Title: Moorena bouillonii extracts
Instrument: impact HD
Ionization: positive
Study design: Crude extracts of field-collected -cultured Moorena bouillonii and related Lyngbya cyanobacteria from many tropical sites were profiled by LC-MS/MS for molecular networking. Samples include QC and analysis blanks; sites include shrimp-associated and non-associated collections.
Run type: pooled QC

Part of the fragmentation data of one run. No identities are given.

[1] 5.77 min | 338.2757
# peak_mz	Relative intensity
134.0714	37
135.0756	3
256.2499	16
257.2533	2
266.1761	4
267.1846	4
268.1870	2
338.2751	100

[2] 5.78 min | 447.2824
# peak_mz	Relative intensity
187.0177	100
188.0224	11
447.2800	17

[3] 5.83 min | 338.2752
# peak_mz	Relative intensity
134.0716	33
135.0754	3
266.1766	4
267.1844	6
268.1884	1
338.2752	100

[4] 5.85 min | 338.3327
# peak_mz	Relative intensity
83.0536	10
95.0549	6
97.0712	10
100.0453	4
109.0731	7
121.0744	5
125.0693	5
134.0718	100
135.0748	8
135.0918	5
149.1075	8
163.1262	5
256.2498	4
266.1770	13
267.1847	17
268.1877	4
303.2935	5
338.3316	13

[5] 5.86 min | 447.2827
# peak_mz	Relative intensity
187.0168	100
188.0221	11
447.2817	11

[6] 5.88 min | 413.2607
# peak_mz	Relative intensity
170.9842	12
188.9968	22
301.1299	48
302.1326	8
413.2581	100

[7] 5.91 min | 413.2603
# peak_mz	Relative intensity
80.9172	4
109.0736	4
130.0620	3
170.9841	9
188.9956	27
189.9984	4
301.1300	58
302.1315	16
413.2595	100

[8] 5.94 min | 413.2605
# peak_mz	Relative intensity
109.0747	6
119.0587	6
170.9876	8
188.9973	31
301.1307	83
302.1319	6
410.3335	10
411.3478	7
413.2603	100

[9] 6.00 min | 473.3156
# peak_mz	Relative intensity
95.0567	4
123.0138	4
137.0305	5
199.1522	5
249.0532	17
250.0575	5
305.1199	46
306.1213	8
361.1841	100
362.1841	24
417.2486	8
471.3602	5
473.3158	5

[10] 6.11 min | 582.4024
# peak_mz	Relative intensity
121.0747	2
185.1172	2
558.0089	5
579.3402	2
580.4631	2
582.4015	100

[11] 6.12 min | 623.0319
# peak_mz	Relative intensity
269.9240	5
289.9313	6
291.9273	4
329.9485	4
331.9440	12
351.9510	8
353.9465	4
373.9578	5
393.9640	24
395.9600	4
413.9705	15
415.9664	14
455.9830	19
457.9803	5
475.9908	20
477.9855	35
478.9840	4
540.0045	90
541.0063	11
558.0154	31
559.0197	4
623.0320	100

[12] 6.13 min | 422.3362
# peak_mz	Relative intensity
198.0728	50
199.0775	9
294.2090	5
310.2062	100
311.2079	18
312.1873	6
422.3378	31

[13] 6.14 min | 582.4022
# peak_mz	Relative intensity
270.1077	2
301.2522	2
558.0175	5
579.3079	2
579.3596	3
582.4028	100

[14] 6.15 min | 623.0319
# peak_mz	Relative intensity
269.9237	5
287.9358	4
289.9309	8
290.9151	4
329.9481	4
331.9450	11
351.9523	8
353.9483	4
373.9570	4
393.9644	23
395.9619	4
413.9715	13
415.9662	12
455.9831	18
457.9771	6
475.9892	20
477.9864	34
478.9845	5
540.0044	93
541.0066	11
558.0150	30
623.0317	100

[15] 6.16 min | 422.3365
# peak_mz	Relative intensity
198.0737	52
199.0762	8
294.2112	7
310.2061	100
311.2076	25
312.1853	6
422.3350	26

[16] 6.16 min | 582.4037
# peak_mz	Relative intensity
80.9157	2
123.0572	2
177.0718	3
181.0642	3
221.0986	2
267.1038	3
270.1086	6
283.1070	2
425.2248	2
441.2432	2
558.0056	4
579.3916	4
582.4010	100

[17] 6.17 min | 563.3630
# peak_mz	Relative intensity
171.0113	100
172.0139	5
173.0086	6
184.8696	5
561.3996	5

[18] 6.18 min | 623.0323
# peak_mz	Relative intensity
289.9318	6
331.9443	10
351.9516	8
353.9462	4
393.9642	20
413.9716	13
415.9671	12
455.9826	14
457.9790	6
475.9900	19
477.9861	31
540.0036	84
541.0081	8
558.0162	27
623.0316	100

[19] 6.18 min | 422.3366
# peak_mz	Relative intensity
198.0726	55
199.0753	7
294.2097	7
310.2063	100
311.2099	23
312.1850	6
422.3360	33

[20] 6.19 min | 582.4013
# peak_mz	Relative intensity
209.0594	4
270.1078	14
295.1664	4
325.1324	5
353.1531	4
393.3276	4
425.2193	4
444.3197	6
558.0145	11
580.4250	5
580.5919	4
582.4020	100

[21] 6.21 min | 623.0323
# peak_mz	Relative intensity
269.9234	4
289.9327	5
331.9452	10
351.9515	8
353.9469	4
373.9569	4
393.9641	18
413.9720	11
415.9672	12
455.9832	17
457.9799	5
475.9904	19
477.9857	30
478.9843	4
540.0048	83
541.0087	9
558.0159	28
623.0320	100

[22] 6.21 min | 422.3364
# peak_mz	Relative intensity
198.0728	48
199.0770	7
294.2095	6
310.2059	100
311.2095	22
312.1876	6
422.3355	27

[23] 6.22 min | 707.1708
# peak_mz	Relative intensity
167.0340	4
197.0634	4
225.0271	8
226.0248	5
282.0414	4
299.0485	6
301.0477	8
343.0117	4
355.0645	10
356.0613	12
357.0605	6
358.0610	7
360.0183	5
361.0163	8
431.0847	4
707.1697	100

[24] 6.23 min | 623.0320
# peak_mz	Relative intensity
269.9244	4
289.9309	6
290.9164	4
291.9266	4
329.9480	4
331.9433	11
351.9503	8
353.9469	5
373.9579	4
393.9647	20
395.9601	4
413.9702	13
415.9677	12
455.9826	17
457.9813	6
475.9900	21
477.9857	35
478.9832	4
540.0040	84
541.0082	10
558.0155	30
623.0319	100

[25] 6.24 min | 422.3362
# peak_mz	Relative intensity
198.0730	53
199.0751	8
294.2098	8
310.2061	100
311.2092	26
312.1862	5
422.3358	27

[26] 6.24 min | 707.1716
# peak_mz	Relative intensity
223.0473	10
225.0345	4
281.0351	3
284.9983	4
285.9981	3
286.9944	3
299.0511	6
300.0547	2
301.0534	6
341.0078	4
355.0588	9
356.0639	6
357.0614	16
358.0608	6
359.0209	5
360.0240	3
361.0184	6
362.0206	3
373.0920	5
431.0867	3
647.3884	2
707.1713	100

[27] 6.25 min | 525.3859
# peak_mz	Relative intensity
80.9158	1
100.0467	1
104.0240	2
116.0283	2
123.0182	1
151.0348	3
164.0563	1
179.0450	1
184.8707	2
207.0802	2
249.1260	1
287.2370	7
288.2383	1
322.2386	2
404.3257	1
522.5991	3
523.5970	3
525.3857	100

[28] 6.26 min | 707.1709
# peak_mz	Relative intensity
73.0149	2
207.0128	2
223.0455	8
225.0415	5
282.0373	2
284.9994	3
286.9955	3
299.0536	6
300.0519	3
301.0510	5
355.0602	7
356.0619	6
357.0591	8
358.0600	3
359.0185	7
360.0206	3
361.0202	6
371.0952	3
372.0946	2
373.0945	3
431.0820	4
707.1714	100

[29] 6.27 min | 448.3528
# peak_mz	Relative intensity
184.8709	3
247.1184	2
318.2114	51
319.2155	17
334.2116	2
336.2227	8
337.2228	5
338.2371	4
348.2612	3
359.2498	3
430.3453	6
431.3532	3
448.3524	100

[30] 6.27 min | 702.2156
# peak_mz	Relative intensity
149.0201	9
223.0471	50
224.0494	12
225.0268	17
266.9837	13
281.0376	11
284.9985	28
285.9980	9
297.0701	9
299.0503	42
300.0517	14
301.0498	9
341.0081	11
355.0619	100
356.0614	37
357.0596	12
359.0201	47
360.0191	13
361.0185	11
371.0943	18
429.0799	27
430.0872	14

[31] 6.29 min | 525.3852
# peak_mz	Relative intensity
104.0244	3
116.0265	1
132.0207	1
151.0345	1
184.8727	1
207.0770	2
208.0813	1
249.1272	2
287.2365	7
288.2441	1
320.2199	1
322.2412	1
323.2456	1
340.1704	1
447.3714	1
522.5919	2
523.5959	1
525.3846	100

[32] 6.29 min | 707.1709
# peak_mz	Relative intensity
223.0454	5
224.0469	3
225.0252	3
225.0450	3
266.9876	2
286.9960	3
299.0496	5
300.0465	5
301.0504	7
342.0062	2
355.0597	10
356.0634	9
357.0605	14
358.0627	3
359.0202	6
360.0234	5
361.0184	8
371.0899	3
373.0973	3
431.0753	4
432.0865	3
707.1693	100

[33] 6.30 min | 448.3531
# peak_mz	Relative intensity
184.8671	4
195.0779	3
247.1233	5
318.2119	56
319.2140	16
334.2079	3
336.2216	7
337.2187	3
338.2370	5
348.2592	3
430.3395	6
431.3451	5
446.3100	2
448.3521	100

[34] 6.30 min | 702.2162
# peak_mz	Relative intensity
149.0235	9
167.0344	15
223.0474	47
225.0254	15
266.9859	13
281.0383	10
282.0418	9
284.9982	38
285.9995	11
297.0725	12
299.0508	56
300.0518	16
341.0089	18
355.0608	100
356.0610	33
357.0595	27
359.0209	57
360.0238	18
361.0192	12
371.0919	36
429.0834	23
430.0873	19

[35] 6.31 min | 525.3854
# peak_mz	Relative intensity
75.9888	1
87.9910	1
99.0598	1
104.0246	3
106.0211	1
116.0252	2
137.1114	1
149.0355	1
151.0353	3
184.8654	1
195.0851	1
207.0809	2
249.1256	1
287.2377	6
288.2357	1
322.2408	2
404.3219	1
452.2930	1
508.3755	1
522.5920	3
523.5947	1
525.3848	100

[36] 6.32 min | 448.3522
# peak_mz	Relative intensity
247.1239	5
318.2112	66
319.2148	19
336.2242	9
337.2241	7
348.2628	4
430.3414	8
431.3466	3
448.3529	100

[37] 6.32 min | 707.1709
# peak_mz	Relative intensity
148.0026	4
197.0590	5
223.0455	6
224.0435	5
225.0320	4
227.0186	4
275.1599	4
284.9945	7
286.0061	5
355.0636	11
356.0624	11
357.0619	7
358.0542	6
359.0173	5
360.0233	10
361.0210	5
373.0899	6
431.0830	5
704.5243	4
705.3830	5
705.4863	5
707.1680	100

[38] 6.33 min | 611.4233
# peak_mz	Relative intensity
165.0697	2
173.1366	5
184.8684	2
284.8011	2
293.1188	2
441.2005	2
608.2892	3
609.3441	5
611.4238	100

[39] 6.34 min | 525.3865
# peak_mz	Relative intensity
104.0239	2
105.0450	1
116.0263	1
151.0356	2
179.0449	1
181.0626	1
184.8691	1
207.0803	3
209.0566	1
223.0808	1
249.1282	1
287.2379	5
288.2406	2
322.2423	1
323.2485	1
404.3246	1
413.2612	1
421.3300	1
453.2913	1
522.5972	2
523.5948	2
525.3851	100

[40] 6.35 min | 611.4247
# peak_mz	Relative intensity
171.1286	1
209.0626	1
311.2020	1
355.0656	2
504.2468	2
608.3312	1
609.2906	2
609.3466	5
611.4230	100

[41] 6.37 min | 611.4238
# peak_mz	Relative intensity
115.0847	2
171.1240	1
223.0500	1
295.1373	1
311.1876	1
355.0609	2
441.2976	2
608.2911	2
609.3281	4
609.3782	2
611.4240	100

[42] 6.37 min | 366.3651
# peak_mz	Relative intensity
284.2822	100
285.2867	35
366.3653	28

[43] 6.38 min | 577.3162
# peak_mz	Relative intensity
95.0545	3
184.8700	4
394.3354	3
447.2113	4
507.2741	9
535.2697	69
536.2745	22
575.3657	3
575.4188	5
577.3168	100

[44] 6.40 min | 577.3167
# peak_mz	Relative intensity
80.9166	3
105.0383	3
328.1587	4
351.1225	3
381.2905	3
394.3383	5
435.2612	4
507.2671	4
508.2776	4
517.2537	4
517.4373	4
534.2593	6
535.2657	64
536.2711	30
537.2705	5
574.4623	4
575.3320	4
575.3819	3
575.4308	6
575.4908	6
577.3146	100

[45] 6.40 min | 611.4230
# peak_mz	Relative intensity
209.0641	2
282.2079	2
355.0551	3
504.2570	2
608.2936	2
609.3465	5
611.4228	100

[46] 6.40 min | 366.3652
# peak_mz	Relative intensity
102.0597	4
109.0740	4
123.0152	8
284.2827	100
285.2847	12
366.3666	28

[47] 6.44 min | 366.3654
# peak_mz	Relative intensity
81.0375	4
284.2832	100
285.2861	17
366.3634	26

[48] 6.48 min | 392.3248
# peak_mz	Relative intensity
106.0391	2
134.0702	7
140.0462	4
146.0722	11
147.0790	2
149.0009	14
184.8669	2
321.2414	2
334.2455	14
335.2501	15
336.2569	7
390.3079	12
392.3241	100

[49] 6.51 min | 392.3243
# peak_mz	Relative intensity
106.0358	1
121.0014	1
134.0693	6
135.0721	2
146.0726	7
147.0777	2
148.9993	11
150.0036	2
203.0858	1
207.0817	1
295.2151	2
306.2072	1
320.2280	4
322.2454	1
333.1598	1
334.2447	9
335.2495	9
336.2563	4
390.3080	6
392.3243	100

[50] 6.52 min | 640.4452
# peak_mz	Relative intensity
99.0503	2
123.0143	3
173.1317	2
237.0883	2
283.2490	2
284.8028	3
356.0668	2
493.2653	2
640.4456	100

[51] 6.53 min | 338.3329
# peak_mz	Relative intensity
97.0713	5
167.9722	100
168.9749	10
169.9681	9
256.2489	4

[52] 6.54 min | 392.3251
# peak_mz	Relative intensity
106.0370	1
125.0370	1
134.0710	10
140.0459	1
146.0724	3
148.9999	5
149.9999	1
209.0529	1
224.1280	1
294.2096	1
295.2132	2
304.1951	1
320.2262	4
321.2337	2
322.2419	2
333.1555	1
334.2440	8
335.2498	5
336.2549	2
362.2809	1
390.3095	5
392.3245	100

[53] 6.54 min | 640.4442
# peak_mz	Relative intensity
115.0837	3
123.0146	2
125.0017	2
173.1331	3
184.8663	1
237.0609	2
284.8047	2
473.2246	1
638.4290	1
640.4464	100

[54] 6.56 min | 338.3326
# peak_mz	Relative intensity
167.9724	100
168.9761	11
169.9694	8
336.1717	6

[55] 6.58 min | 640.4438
# peak_mz	Relative intensity
149.0199	2
173.1343	6
209.0632	1
214.1360	2
231.1791	2
284.8014	3
355.0673	2
371.1006	2
637.4329	2
640.4467	100

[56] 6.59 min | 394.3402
# peak_mz	Relative intensity
106.0370	1
134.0715	13
135.0766	1
322.2424	4
323.2499	3
324.2541	1
392.3246	13
394.3405	100

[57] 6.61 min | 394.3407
# peak_mz	Relative intensity
134.0717	14
135.0749	1
322.2431	4
323.2495	3
324.2534	1
392.3231	1
394.3404	100

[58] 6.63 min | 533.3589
# peak_mz	Relative intensity
123.0117	3
135.0898	3
137.1054	4
181.0617	3
184.8681	3
394.3405	5
530.4241	2
531.3487	4
531.4233	3
533.3577	100

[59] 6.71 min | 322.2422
# peak_mz	Relative intensity
134.0722	6
236.1300	23
250.1462	29
251.1523	78
252.1543	8
322.2430	100

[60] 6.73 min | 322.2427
# peak_mz	Relative intensity
134.0708	3
148.0858	3
236.1294	11
237.1301	5
250.1449	29
251.1522	63
252.1568	6
322.2434	100

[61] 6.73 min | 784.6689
# peak_mz	Relative intensity
284.8008	7
394.3403	24
395.3445	9
713.5779	44
714.5820	23
715.5923	8
781.1885	57
782.1917	67
782.6505	100
784.6670	93

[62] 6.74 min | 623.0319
# peak_mz	Relative intensity
269.9247	4
289.9316	6
329.9469	4
331.9447	12
333.9403	4
351.9519	8
353.9488	4
393.9642	19
413.9713	12
415.9664	13
455.9833	18
457.9778	6
475.9898	22
477.9860	35
540.0045	91
541.0064	10
558.0159	30
623.0314	100

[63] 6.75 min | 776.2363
# peak_mz	Relative intensity
167.0337	8
223.0461	26
266.9855	8
281.0379	13
284.9986	19
297.0700	16
299.0502	41
300.0489	12
301.0487	8
341.0077	10
355.0612	100
356.0613	34
357.0584	28
359.0199	40
360.0194	14
361.0168	8
371.0948	30
372.0943	19
394.3412	9
429.0821	13
445.1138	9
773.7714	8
